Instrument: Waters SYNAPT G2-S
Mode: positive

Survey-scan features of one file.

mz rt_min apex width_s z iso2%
231.250 14.82 3.7e2 81 - -
120.081 14.82 3.1e2 32 - -
184.073 14.90 8.6e2 20 - -
401.236 14.90 8.4e2 43 - -
132.102 14.90 8.3e2 76 - -
216.928 14.90 6.5e2 174 - -
309.190 14.90 4.1e2 109 - -
212.988 14.90 4.1e2 153 - -
479.047 14.90 3.8e2 73 - -
240.965 14.96 9.6e2 88 - -
173.988 14.96 9.0e2 177 - -
283.011 14.96 5.5e2 92 - -
223.044 14.96 4.3e2 60 - -
384.060 14.96 4.2e2 20 - -
239.148 14.96 4.2e2 32 - -
157.043 14.96 3.9e2 209 - -
178.005 14.96 3.5e2 41 - -
299.019 15.04 8.2e2 169 - -
418.044 15.04 5.1e2 118 - -
198.918 15.04 3.8e2 92 - -
313.185 15.04 3.0e2 35 - -
179.128 15.04 2.9e2 20 - -
462.288 15.04 2.7e2 23 - -
665.450 15.04 2.5e2 28 - -
245.027 15.10 9.8e2 52 - -
343.294 15.10 6.9e2 33 - -
316.978 15.10 6.3e2 164 - -
356.989 15.10 5.9e2 35 - -
252.196 15.10 5.8e2 121 - -
177.112 15.10 5.1e2 113 - -
325.211 15.10 4.7e2 37 - -
323.198 15.10 4.4e2 45 - -
199.131 15.10 4.4e2 32 - -
502.248 15.10 3.0e2 36 - -
144.982 15.18 8.7e2 254 - -
143.014 15.18 8.0e2 158 - -
127.073 15.18 7.6e2 52 - -
236.166 15.18 3.6e2 28 - -
402.070 15.24 4.7e2 105 - -
240.001 15.24 4.6e2 125 - -
105.034 15.24 4.5e2 229 - -
358.252 15.24 4.1e2 28 - -
375.098 15.24 3.6e2 28 - -
144.982 15.29 7.9e2 82 - -
764.221 15.29 5.7e2 69 - -
360.025 15.29 4.6e2 105 - -
233.914 15.37 6.4e2 72 - -
195.122 15.37 5.9e2 28 - -
299.023 15.37 5.0e2 77 - -
194.887 15.43 1.2e3 73 - -
787.607 15.43 8.5e2 32 - -
223.063 15.43 8.4e2 150 - -
118.065 15.43 3.3e2 37 - -
343.015 15.51 1.2e3 170 - -
475.001 15.51 7.0e2 170 - -
105.954 15.51 6.5e2 302 - -
236.164 15.51 4.1e2 41 - -
402.961 15.51 3.5e2 32 - -
179.118 15.51 3.3e2 37 - -
180.101 15.51 2.6e2 17 - -
792.702 15.57 9.7e2 32 1 -
766.690 15.57 8.6e2 33 - -
761.601 15.57 7.0e2 48 - -
151.862 15.57 6.4e2 73 - -
778.687 15.57 4.4e2 20 - -
771.640 15.57 3.8e2 41 - -
153.860 15.57 3.6e2 93 - -
839.644 15.65 9.8e2 15 - -
799.676 15.65 8.9e2 33 - -
833.741 15.65 6.2e2 41 - -
740.673 15.65 5.5e2 20 - -
780.711 15.65 5.2e2 33 - -
811.674 15.65 5.0e2 28 - -
828.663 15.65 4.3e2 28 - -
445.083 15.65 4.0e2 45 - -
122.981 15.65 3.8e2 53 - -
325.985 15.65 3.5e2 45 - -
722.513 15.71 1.1e3 37 - -
806.720 15.71 9.5e2 25 - -
813.686 15.71 9.0e2 32 1 -
787.673 15.71 8.7e2 28 1 -
775.616 15.71 8.0e2 15 - -
773.652 15.71 7.6e2 28 - -
825.692 15.71 7.5e2 20 - -
833.725 15.71 5.8e2 24 - -
192.980 15.71 5.2e2 85 - -
788.613 15.71 4.8e2 28 - -
490.051 15.71 3.3e2 28 - -
343.990 15.77 1.2e3 45 - -
807.719 15.77 1.1e3 33 - -
286.988 15.77 8.6e2 57 - -
267.998 15.77 7.8e2 105 - -
120.982 15.77 7.5e2 77 - -
250.941 15.77 6.5e2 70 - -
549.480 15.77 4.9e2 44 - -
824.732 15.77 4.8e2 32 - -
222.085 15.77 4.7e2 37 - -
570.596 15.77 4.0e2 40 - -
225.007 15.77 3.8e2 28 - -
290.175 15.77 3.5e2 130 - -
800.251 15.85 1.0e3 32 - -
211.913 15.85 8.9e2 65 - -
209.915 15.85 8.6e2 70 - -
603.532 15.85 8.3e2 45 - -
282.992 15.85 7.2e2 85 - -
827.712 15.85 7.0e2 28 - -
235.912 15.85 6.3e2 48 - -
252.939 15.85 6.2e2 57 - -
839.705 15.85 5.6e2 32 - -
601.518 15.85 4.8e2 28 - -
210.167 15.85 4.0e2 33 - -
827.700 15.91 1.2e3 25 1 -
523.469 15.91 1.0e3 28 - -
801.686 15.91 9.9e2 20 1 -
841.722 15.91 9.8e2 21 - -
291.993 15.91 9.7e2 72 - -
808.751 15.91 7.3e2 37 - -
538.489 15.91 7.3e2 21 - -
269.978 15.91 6.8e2 114 - -
549.486 15.91 5.6e2 92 - -
847.679 15.91 4.9e2 17 - -
209.011 15.99 1.2e3 134 - -
829.722 15.99 1.1e3 41 1 -
371.100 15.99 9.4e2 150 - -
210.990 15.99 6.0e2 89 - -
223.028 15.99 5.5e2 102 - -
577.127 15.99 4.5e2 57 - -
829.729 16.04 1.1e3 28 - -
327.965 16.04 1.1e3 93 - -
577.516 16.04 8.3e2 40 - -
668.612 16.04 7.7e2 28 - -
819.677 16.04 6.2e2 28 - -
351.098 16.04 4.4e2 328 - -
151.097 16.04 3.5e2 98 - -
326.984 16.04 3.4e2 37 - -
710.208 16.12 8.6e2 15 1 -
445.121 16.12 6.5e2 53 - -
815.639 16.12 5.9e2 62 - -
179.035 16.12 4.8e2 92 - -
335.124 16.12 4.8e2 45 - -
284.026 16.12 4.6e2 70 - -
832.686 16.18 8.6e2 15 - -
290.014 16.18 6.3e2 157 - -
579.531 16.18 5.6e2 37 - -
843.735 16.18 5.0e2 41 - -
445.261 16.18 2.8e2 37 - -
522.599 16.24 7.8e2 37 - -
191.001 16.24 7.4e2 110 - -
823.761 16.24 6.9e2 28 - -
208.032 16.24 6.6e2 60 - -
416.978 16.24 5.1e2 85 - -
345.989 16.24 4.7e2 40 - -
247.181 16.24 4.2e2 17 - -
830.740 16.24 3.2e2 28 - -
328.963 16.32 9.2e2 73 - -
343.010 16.32 7.0e2 44 - -
135.081 16.32 5.1e2 80 - -
283.030 16.32 4.5e2 65 - -
793.673 16.32 3.9e2 28 - -
499.152 16.32 3.4e2 69 - -
251.045 16.38 7.2e2 69 - -
600.466 16.38 6.0e2 69 - -
164.108 16.38 5.2e2 92 - -
838.243 16.38 4.7e2 32 - -
832.728 16.38 3.3e2 28 - -
152.108 16.46 8.5e2 45 - -
237.160 16.46 7.5e2 85 - -
409.272 16.46 2.7e2 33 - -
167.117 16.46 2.6e2 28 - -
664.507 16.46 2.4e2 28 - -
102.092 16.52 1.1e3 90 - -
309.187 16.52 7.3e2 53 - -
298.047 16.52 6.2e2 41 - -
696.646 16.52 6.1e2 48 1 -
170.118 16.52 5.6e2 186 - -
341.352 16.52 5.4e2 48 - -
489.047 16.52 4.3e2 41 - -
391.340 16.52 2.9e2 82 - -
764.209 16.60 1.1e3 97 - -
457.269 16.60 7.4e2 93 - -
308.025 16.60 6.3e2 110 - -
496.419 16.60 5.2e2 28 - -
848.775 16.60 5.1e2 33 - -
262.180 16.60 5.0e2 154 - -
824.749 16.60 4.9e2 40 - -
191.055 16.60 4.3e2 40 - -
590.424 16.60 3.2e2 52 - -
195.157 16.66 1.0e3 219 - -
138.091 16.66 9.1e2 219 - -
845.696 16.66 7.2e2 15 - -
764.535 16.66 7.0e2 102 - -
831.674 16.66 6.4e2 94 - -
175.133 16.66 6.2e2 130 - -
418.033 16.66 5.2e2 122 - -
181.158 16.66 4.6e2 461 - -
781.148 16.66 4.2e2 32 - -
252.194 16.66 4.1e2 94 - -
152.107 16.71 1.1e3 129 - -
235.180 16.71 6.8e2 28 - -
344.992 16.71 6.1e2 220 - -
